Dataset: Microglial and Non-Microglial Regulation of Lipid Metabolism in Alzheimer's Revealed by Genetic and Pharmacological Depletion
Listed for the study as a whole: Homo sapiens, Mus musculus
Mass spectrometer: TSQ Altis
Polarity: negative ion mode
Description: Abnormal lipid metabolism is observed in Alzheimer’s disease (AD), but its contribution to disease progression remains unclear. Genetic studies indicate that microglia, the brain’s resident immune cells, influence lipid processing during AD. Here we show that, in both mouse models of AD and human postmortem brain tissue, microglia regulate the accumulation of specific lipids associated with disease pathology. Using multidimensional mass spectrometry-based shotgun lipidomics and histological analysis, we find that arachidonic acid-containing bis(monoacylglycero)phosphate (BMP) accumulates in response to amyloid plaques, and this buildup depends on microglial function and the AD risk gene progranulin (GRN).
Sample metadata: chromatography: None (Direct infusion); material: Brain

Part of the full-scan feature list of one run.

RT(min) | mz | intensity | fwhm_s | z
0.15 | 714.2 | 5.3e4 | 6 | -
0.15 | 999.0 | 3.9e4 | 3 | -
0.15 | 927.8 | 3.8e4 | 7 | -
0.16 | 656.2 | 8.7e4 | 13 | -
0.16 | 760.4 | 8.5e4 | 10 | -
0.16 | 675.1 | 8.1e4 | 7 | -
0.16 | 890.7 | 7.7e4 | 4 | -
0.16 | 634.0 | 7.7e4 | 8 | -
0.16 | 601.5 | 7.6e4 | 5 | -
0.16 | 636.7 | 7.0e4 | 4 | -
0.16 | 697.3 | 6.9e4 | 6 | -
0.16 | 930.5 | 6.2e4 | 3 | -
0.16 | 604.3 | 6.1e4 | 14 | -
0.16 | 691.3 | 6.0e4 | 19 | -
0.16 | 642.5 | 5.9e4 | 9 | -
0.16 | 616.1 | 5.6e4 | 5 | -
0.16 | 911.5 | 5.3e4 | 6 | -
0.16 | 734.9 | 4.7e4 | 11 | -
0.16 | 849.1 | 4.4e4 | 8 | -
0.16 | 663.7 | 4.1e4 | 6 | -
0.16 | 699.7 | 3.5e4 | 4 | -
0.16 | 974.1 | 3.4e4 | 7 | -
0.16 | 622.2 | 2.8e4 | 5 | -
0.17 | 833.6 | 1.4e5 | 3 | -
0.17 | 738.5 | 1.3e5 | 8 | 1
0.17 | 753.5 | 9.9e4 | 10 | -
0.17 | 606.8 | 9.5e4 | 19 | -
0.17 | 771.5 | 8.7e4 | 8 | -
0.17 | 847.5 | 7.6e4 | 33 | -
0.17 | 745.7 | 7.4e4 | 9 | -
0.17 | 892.0 | 7.4e4 | 6 | -
0.17 | 706.7 | 7.3e4 | 7 | -
0.17 | 628.8 | 7.3e4 | 3 | -
0.17 | 719.7 | 7.1e4 | 8 | -
0.17 | 607.9 | 6.7e4 | 10 | -
0.17 | 611.4 | 6.3e4 | 6 | -
0.17 | 852.2 | 6.2e4 | 10 | -
0.17 | 782.1 | 6.1e4 | 3 | -
0.17 | 960.5 | 5.6e4 | 9 | -
0.17 | 662.1 | 5.3e4 | 4 | -
0.17 | 609.6 | 5.2e4 | 5 | -
0.17 | 916.4 | 5.0e4 | 9 | 1
0.17 | 824.1 | 4.9e4 | 3 | -
0.17 | 965.2 | 4.6e4 | 14 | -
0.17 | 994.6 | 4.3e4 | 6 | -
0.17 | 781.2 | 3.4e4 | 5 | -
0.17 | 903.5 | 3.1e4 | 5 | -
0.17 | 935.9 | 3.0e4 | 3 | -
0.17 | 946.8 | 3.0e4 | 6 | -
0.19 | 810.4 | 1.4e5 | 6 | 1
0.19 | 863.5 | 1.1e5 | 7 | 1
0.19 | 735.8 | 8.7e4 | 5 | -
0.19 | 699.2 | 8.3e4 | 22 | -
0.19 | 711.4 | 8.0e4 | 22 | -
0.19 | 603.5 | 7.6e4 | 22 | -
0.19 | 845.5 | 7.1e4 | 14 | -
0.19 | 675.5 | 6.6e4 | 4 | -
0.19 | 630.3 | 6.4e4 | 6 | -
0.19 | 878.0 | 6.4e4 | 7 | -
0.19 | 671.6 | 6.3e4 | 6 | -
0.19 | 986.6 | 6.1e4 | 6 | -
0.19 | 854.1 | 5.9e4 | 4 | -
0.19 | 634.9 | 5.8e4 | 10 | -
0.19 | 865.0 | 5.6e4 | 8 | -
0.19 | 827.5 | 5.5e4 | 6 | -
0.19 | 801.2 | 5.4e4 | 9 | -
0.19 | 857.9 | 5.3e4 | 7 | -
0.19 | 646.0 | 5.0e4 | 4 | -
0.19 | 905.1 | 3.4e4 | 6 | -
0.20 | 720.5 | 1.1e5 | 10 | -
0.20 | 802.4 | 8.6e4 | 23 | -
0.20 | 737.7 | 8.0e4 | 7 | -
0.20 | 756.3 | 7.9e4 | 6 | -
0.20 | 704.8 | 7.8e4 | 6 | -
0.20 | 783.8 | 7.7e4 | 8 | -
0.20 | 605.7 | 7.7e4 | 4 | -
0.20 | 784.8 | 6.9e4 | 10 | -
0.20 | 647.0 | 6.8e4 | 12 | -
0.20 | 612.4 | 6.3e4 | 9 | -
0.20 | 935.4 | 6.2e4 | 12 | -
0.20 | 734.1 | 6.1e4 | 9 | -
0.20 | 674.6 | 6.0e4 | 11 | -
0.20 | 698.2 | 5.8e4 | 6 | -
0.20 | 785.9 | 5.6e4 | 6 | -
0.20 | 713.9 | 5.4e4 | 11 | -
0.20 | 657.5 | 5.4e4 | 6 | -
0.20 | 955.5 | 5.0e4 | 5 | -
0.20 | 920.9 | 4.9e4 | 8 | -
0.20 | 931.3 | 4.9e4 | 14 | -
0.20 | 933.8 | 4.8e4 | 10 | -
0.20 | 990.4 | 4.7e4 | 7 | 1
0.20 | 858.9 | 4.7e4 | 7 | -
0.20 | 938.8 | 3.9e4 | 9 | -
0.20 | 980.9 | 2.8e4 | 6 | -
0.21 | 778.5 | 2.2e5 | 10 | -
0.21 | 742.4 | 1.5e5 | 43 | -
0.21 | 786.4 | 1.1e5 | 22 | -
0.21 | 884.1 | 7.8e4 | 6 | -
0.21 | 668.5 | 7.6e4 | 12 | -
0.21 | 906.6 | 6.6e4 | 13 | -
0.21 | 723.1 | 6.5e4 | 6 | -
0.21 | 677.6 | 5.4e4 | 10 | -
0.21 | 975.0 | 5.3e4 | 6 | -
0.21 | 971.9 | 5.2e4 | 10 | -
0.21 | 635.7 | 5.1e4 | 10 | -
0.21 | 956.4 | 4.9e4 | 6 | -
0.21 | 954.7 | 3.8e4 | 18 | -
0.23 | 754.4 | 1.4e5 | 15 | -
0.23 | 729.5 | 1.3e5 | 10 | -
0.23 | 701.4 | 1.0e5 | 28 | -
0.23 | 632.5 | 8.3e4 | 10 | -
0.23 | 657.0 | 7.5e4 | 8 | -
0.23 | 652.9 | 7.1e4 | 10 | -
0.23 | 964.7 | 6.9e4 | 6 | 1
0.23 | 635.3 | 6.8e4 | 8 | -
0.23 | 936.4 | 6.2e4 | 26 | -
0.23 | 954.2 | 6.1e4 | 10 | -
0.23 | 895.6 | 6.0e4 | 9 | -
0.23 | 829.5 | 5.8e4 | 10 | -
0.23 | 892.5 | 5.6e4 | 18 | -
0.23 | 610.4 | 5.4e4 | 8 | -
0.23 | 913.2 | 5.2e4 | 5 | -
0.23 | 946.2 | 4.6e4 | 13 | -
0.23 | 915.6 | 4.2e4 | 11 | -
0.23 | 992.5 | 4.0e4 | 10 | -
0.23 | 985.0 | 4.0e4 | 25 | -
0.24 | 753.8 | 1.3e5 | 10 | -
0.24 | 787.9 | 9.2e4 | 6 | -
0.24 | 607.3 | 8.6e4 | 7 | -
0.24 | 618.9 | 8.2e4 | 11 | -
0.24 | 759.2 | 7.6e4 | 10 | -
0.24 | 853.3 | 7.6e4 | 9 | -
0.24 | 604.9 | 7.3e4 | 6 | -
0.24 | 830.1 | 7.1e4 | 5 | -
0.24 | 637.7 | 7.0e4 | 7 | -
0.24 | 825.3 | 6.6e4 | 8 | -
0.24 | 622.9 | 6.5e4 | 15 | -
0.24 | 705.1 | 6.3e4 | 11 | -
0.24 | 969.4 | 6.3e4 | 12 | -
0.24 | 615.8 | 6.2e4 | 17 | -
0.24 | 868.0 | 6.1e4 | 6 | -
0.24 | 636.9 | 6.0e4 | 5 | -
0.24 | 813.1 | 5.9e4 | 8 | -
0.24 | 615.3 | 5.9e4 | 14 | -
0.24 | 907.1 | 5.8e4 | 10 | -
0.24 | 950.3 | 5.4e4 | 6 | -
0.24 | 997.7 | 4.7e4 | 26 | -
0.24 | 850.1 | 4.6e4 | 6 | -
0.24 | 932.6 | 4.1e4 | 17 | -
0.24 | 983.7 | 3.8e4 | 9 | -
0.24 | 971.4 | 1.9e4 | 6 | -
0.25 | 780.6 | 1.1e5 | 17 | -
0.25 | 663.7 | 9.4e4 | 8 | -
0.25 | 813.5 | 9.3e4 | 41 | -
0.25 | 807.2 | 8.9e4 | 8 | -
0.25 | 866.6 | 8.1e4 | 8 | -
0.25 | 622.4 | 7.7e4 | 8 | -
0.25 | 857.5 | 7.1e4 | 6 | -
0.25 | 636.1 | 7.1e4 | 10 | -
0.25 | 626.0 | 7.0e4 | 14 | -
0.25 | 629.8 | 6.9e4 | 10 | -
0.25 | 907.9 | 6.8e4 | 4 | -
0.25 | 831.4 | 6.6e4 | 10 | -
0.25 | 924.5 | 6.3e4 | 9 | -
0.25 | 993.1 | 5.6e4 | 10 | 1
0.25 | 950.6 | 5.5e4 | 12 | -
0.25 | 902.3 | 5.2e4 | 7 | -
0.25 | 872.1 | 5.2e4 | 10 | -
0.25 | 855.9 | 4.7e4 | 6 | -
0.25 | 961.4 | 4.3e4 | 8 | -
0.27 | 741.4 | 8.6e4 | 10 | -
0.27 | 659.5 | 8.1e4 | 12 | -
0.27 | 897.3 | 7.9e4 | 22 | 1
0.27 | 800.4 | 7.8e4 | 12 | -
0.27 | 647.7 | 7.8e4 | 11 | -
0.27 | 879.8 | 7.4e4 | 5 | -
0.27 | 846.1 | 7.2e4 | 6 | -
0.27 | 658.0 | 7.0e4 | 14 | -
0.27 | 610.9 | 6.6e4 | 15 | -
0.27 | 915.2 | 6.6e4 | 4 | -
0.27 | 799.4 | 6.5e4 | 15 | -
0.27 | 662.0 | 6.3e4 | 6 | -
0.27 | 980.4 | 6.1e4 | 5 | -
0.27 | 926.5 | 5.9e4 | 10 | -
0.27 | 715.6 | 5.8e4 | 10 | -
0.27 | 929.7 | 5.0e4 | 13 | -
0.27 | 985.6 | 4.7e4 | 15 | -
0.27 | 987.5 | 4.7e4 | 12 | -
0.27 | 713.1 | 4.5e4 | 8 | -
0.27 | 953.8 | 3.7e4 | 10 | -
0.28 | 755.8 | 1.0e5 | 10 | -
0.28 | 602.6 | 9.0e4 | 12 | -
0.28 | 614.8 | 8.7e4 | 9 | -
0.28 | 717.4 | 8.6e4 | 13 | -
0.28 | 675.5 | 8.0e4 | 7 | -
0.28 | 601.3 | 7.5e4 | 10 | -
0.28 | 695.5 | 7.0e4 | 13 | -
0.28 | 653.9 | 6.1e4 | 14 | -
0.28 | 634.4 | 5.5e4 | 13 | -
0.28 | 909.6 | 4.6e4 | 7 | -
0.28 | 960.8 | 4.5e4 | 16 | -
0.28 | 960.1 | 4.1e4 | 20 | -
0.29 | 684.4 | 2.3e5 | 30 | -
0.29 | 694.4 | 9.7e4 | 26 | -
0.29 | 719.4 | 8.9e4 | 18 | -
0.29 | 667.8 | 8.5e4 | 27 | -
0.29 | 671.0 | 7.9e4 | 30 | -
0.29 | 619.4 | 7.2e4 | 6 | -
0.29 | 731.1 | 7.1e4 | 15 | -
0.29 | 703.3 | 6.6e4 | 13 | -
0.29 | 645.9 | 6.5e4 | 10 | -
0.29 | 665.4 | 6.2e4 | 18 | -
0.29 | 894.4 | 6.1e4 | 6 | -
0.29 | 671.9 | 5.9e4 | 16 | -
0.29 | 998.3 | 5.7e4 | 21 | -
0.29 | 948.5 | 4.9e4 | 13 | -
0.29 | 989.0 | 4.6e4 | 10 | -
0.31 | 808.5 | 1.4e5 | 19 | -
0.31 | 602.1 | 1.1e5 | 11 | -
0.31 | 725.2 | 9.0e4 | 6 | -
0.31 | 815.8 | 9.0e4 | 13 | -
0.31 | 852.5 | 7.8e4 | 21 | -
0.31 | 652.1 | 6.4e4 | 10 | -
0.31 | 870.7 | 6.3e4 | 17 | -
0.31 | 959.4 | 6.1e4 | 12 | -
0.31 | 974.7 | 6.0e4 | 21 | -
0.31 | 741.1 | 5.7e4 | 5 | -
0.31 | 957.7 | 5.7e4 | 18 | -
0.31 | 926.9 | 5.6e4 | 6 | -
0.31 | 928.5 | 5.2e4 | 13 | -
0.31 | 949.8 | 4.7e4 | 9 | -
0.31 | 982.0 | 4.4e4 | 7 | -
0.31 | 947.7 | 3.9e4 | 11 | -
0.31 | 996.8 | 3.6e4 | 14 | -
0.32 | 830.5 | 9.1e4 | 29 | -
0.32 | 990.4 | 8.2e4 | 3 | -
0.32 | 690.9 | 7.6e4 | 19 | -
0.32 | 609.4 | 7.3e4 | 6 | -
0.32 | 732.2 | 7.3e4 | 26 | -
0.32 | 707.1 | 6.6e4 | 15 | -
0.32 | 813.9 | 6.5e4 | 10 | -
0.32 | 718.0 | 6.4e4 | 6 | -
0.32 | 971.0 | 6.4e4 | 14 | -
0.32 | 889.5 | 6.4e4 | 16 | -
0.32 | 641.8 | 6.0e4 | 18 | -
0.32 | 626.6 | 5.8e4 | 7 | -
0.32 | 649.6 | 5.6e4 | 24 | -
0.33 | 693.3 | 1.4e5 | 42 | -
0.33 | 802.9 | 8.2e4 | 14 | -
0.33 | 876.8 | 7.6e4 | 9 | 1
0.33 | 660.9 | 7.3e4 | 19 | -
0.33 | 611.4 | 6.7e4 | 6 | -
0.33 | 681.9 | 6.5e4 | 11 | -
0.33 | 718.9 | 6.5e4 | 6 | -
0.33 | 640.9 | 6.3e4 | 19 | -
0.33 | 999.3 | 6.2e4 | 15 | -
0.33 | 644.7 | 6.1e4 | 22 | -
0.33 | 704.7 | 5.7e4 | 6 | -
0.33 | 997.3 | 5.6e4 | 7 | -
0.33 | 633.7 | 5.3e4 | 7 | -
0.33 | 994.8 | 4.3e4 | 16 | -
0.35 | 818.6 | 1.1e5 | 16 | -
0.35 | 702.4 | 1.0e5 | 13 | -
0.35 | 629.5 | 8.7e4 | 6 | -
0.35 | 824.5 | 7.9e4 | 14 | -
0.35 | 803.5 | 7.7e4 | 19 | -
0.35 | 922.5 | 7.6e4 | 15 | -
0.35 | 883.9 | 7.5e4 | 7 | -
0.35 | 616.8 | 7.4e4 | 18 | -
0.35 | 635.3 | 7.2e4 | 3 | -
0.35 | 912.5 | 6.7e4 | 5 | -
0.35 | 864.7 | 6.6e4 | 6 | -
0.35 | 903.7 | 6.4e4 | 6 | -
0.35 | 949.3 | 5.6e4 | 16 | -
0.35 | 956.6 | 5.5e4 | 14 | -
0.35 | 983.1 | 5.4e4 | 29 | -
0.35 | 607.7 | 5.2e4 | 6 | -
0.36 | 663.0 | 1.1e5 | 5 | -
0.36 | 804.6 | 8.5e4 | 12 | -
0.36 | 694.9 | 8.2e4 | 6 | -
0.36 | 668.9 | 8.0e4 | 34 | -
0.36 | 705.7 | 7.8e4 | 13 | -
0.36 | 904.5 | 7.6e4 | 18 | -
0.36 | 637.1 | 7.2e4 | 13 | -
0.36 | 854.9 | 6.3e4 | 14 | -
0.36 | 879.4 | 6.2e4 | 6 | -
0.36 | 859.8 | 5.6e4 | 10 | -
0.36 | 938.9 | 5.1e4 | 5 | -
0.36 | 991.2 | 4.4e4 | 17 | -
0.36 | 900.7 | 4.3e4 | 8 | -
0.36 | 891.1 | 3.7e4 | 5 | -
0.37 | 824.8 | 1.0e5 | 5 | -
0.37 | 996.4 | 9.7e4 | 6 | -
0.37 | 907.0 | 7.7e4 | 6 | -
0.37 | 640.5 | 7.3e4 | 9 | -
0.37 | 891.5 | 7.3e4 | 13 | -
0.37 | 712.6 | 6.8e4 | 17 | -
0.37 | 654.2 | 6.4e4 | 20 | -
0.37 | 829.0 | 6.3e4 | 4 | -
0.37 | 909.2 | 6.2e4 | 5 | 1
0.37 | 690.4 | 5.9e4 | 11 | -
0.37 | 952.2 | 5.8e4 | 4 | 1
0.37 | 962.3 | 5.4e4 | 38 | -
0.37 | 966.3 | 5.1e4 | 32 | -
0.37 | 916.6 | 4.6e4 | 4 | -
0.39 | 762.5 | 3.5e5 | 18 | -
0.39 | 723.5 | 1.2e5 | 32 | -
0.39 | 756.6 | 1.1e5 | 34 | 1
0.39 | 812.5 | 1.1e5 | 20 | -
0.39 | 783.4 | 9.4e4 | 18 | -
0.39 | 716.0 | 9.1e4 | 6 | -
0.39 | 613.7 | 8.4e4 | 25 | -
0.39 | 714.4 | 7.9e4 | 15 | -
0.39 | 697.6 | 7.5e4 | 27 | -
0.39 | 850.5 | 6.9e4 | 19 | -
0.39 | 655.0 | 6.2e4 | 12 | -
0.39 | 984.6 | 6.1e4 | 4 | -
0.39 | 734.6 | 5.9e4 | 13 | -
0.39 | 604.0 | 5.5e4 | 8 | -
0.39 | 955.8 | 5.1e4 | 16 | -
0.39 | 901.6 | 4.8e4 | 6 | -
0.40 | 770.5 | 1.4e5 | 30 | -
0.40 | 787.5 | 1.3e5 | 14 | -
0.40 | 839.6 | 1.1e5 | 9 | -
0.40 | 601.3 | 9.4e4 | 30 | -
0.40 | 760.5 | 8.8e4 | 39 | -
0.40 | 860.8 | 8.0e4 | 11 | -
0.40 | 611.9 | 7.7e4 | 18 | -
0.40 | 624.6 | 7.3e4 | 6 | -
0.40 | 627.0 | 7.2e4 | 8 | -
0.40 | 943.0 | 6.9e4 | 10 | -
0.40 | 617.6 | 6.7e4 | 16 | -
0.40 | 696.8 | 6.1e4 | 9 | -
0.40 | 674.7 | 6.0e4 | 7 | -
0.40 | 906.2 | 5.9e4 | 19 | -
0.40 | 630.1 | 5.7e4 | 9 | -
0.40 | 993.4 | 3.1e4 | 11 | -
0.41 | 884.5 | 9.4e4 | 14 | -
0.41 | 865.5 | 9.1e4 | 31 | -
0.41 | 685.2 | 8.8e4 | 6 | -
0.41 | 722.9 | 8.6e4 | 10 | -
0.41 | 755.5 | 8.0e4 | 26 | -
0.41 | 661.7 | 7.4e4 | 14 | -
0.41 | 602.2 | 7.4e4 | 8 | -
0.41 | 623.4 | 7.3e4 | 14 | -
0.41 | 704.2 | 7.1e4 | 19 | -
0.41 | 682.2 | 7.1e4 | 14 | -
0.41 | 715.1 | 7.0e4 | 4 | -
0.41 | 914.2 | 6.7e4 | 22 | -
0.41 | 692.1 | 5.8e4 | 5 | -
0.41 | 986.4 | 5.6e4 | 6 | -
0.41 | 980.0 | 4.6e4 | 11 | -
0.43 | 739.9 | 1.0e5 | 10 | -
0.43 | 662.4 | 9.3e4 | 10 | -
0.43 | 659.0 | 8.1e4 | 6 | -
0.43 | 644.2 | 7.0e4 | 14 | -
0.43 | 674.0 | 6.9e4 | 21 | -
0.43 | 847.0 | 6.0e4 | 20 | -
0.43 | 907.5 | 6.0e4 | 20 | -
0.43 | 923.5 | 5.8e4 | 49 | -
0.43 | 941.2 | 5.5e4 | 12 | -
0.43 | 933.4 | 5.3e4 | 22 | -
0.43 | 977.4 | 5.2e4 | 10 | -
0.43 | 995.2 | 4.5e4 | 5 | -
0.43 | 973.3 | 4.1e4 | 9 | -
0.44 | 745.5 | 1.1e5 | 22 | -
0.44 | 682.8 | 9.6e4 | 8 | -
0.44 | 857.0 | 9.0e4 | 14 | -
0.44 | 800.6 | 8.0e4 | 30 | -
0.44 | 648.0 | 7.8e4 | 10 | -
0.44 | 736.3 | 7.8e4 | 18 | -
0.44 | 655.2 | 7.8e4 | 3 | -
0.44 | 805.2 | 7.7e4 | 21 | -
0.44 | 900.4 | 7.7e4 | 21 | -
0.44 | 854.3 | 7.7e4 | 22 | -
0.44 | 868.4 | 7.5e4 | 24 | 1
0.44 | 618.5 | 7.3e4 | 9 | -
0.44 | 815.3 | 7.2e4 | 15 | -
0.44 | 930.8 | 6.0e4 | 8 | -
0.44 | 873.8 | 5.9e4 | 12 | -
0.44 | 825.1 | 5.3e4 | 11 | -
0.44 | 950.7 | 4.4e4 | 7 | 1
0.45 | 675.6 | 9.9e4 | 22 | -
0.45 | 615.1 | 7.4e4 | 3 | -
0.45 | 637.5 | 7.3e4 | 2 | -
0.45 | 617.8 | 7.0e4 | 7 | -
0.45 | 733.7 | 6.9e4 | 16 | -
0.45 | 656.3 | 5.9e4 | 4 | -
0.45 | 944.0 | 5.6e4 | 6 | -
0.45 | 609.6 | 5.3e4 | 9 | -
0.45 | 956.2 | 4.6e4 | 22 | -
0.45 | 937.2 | 4.3e4 | 10 | -
0.47 | 710.3 | 1.4e5 | 15 | -
0.47 | 823.5 | 9.4e4 | 47 | -
0.47 | 802.9 | 8.6e4 | 6 | -
0.47 | 851.1 | 8.4e4 | 12 | -
0.47 | 872.4 | 8.1e4 | 14 | -
0.47 | 905.7 | 8.0e4 | 6 | -
0.47 | 781.4 | 7.8e4 | 16 | -
0.47 | 683.5 | 7.4e4 | 11 | -
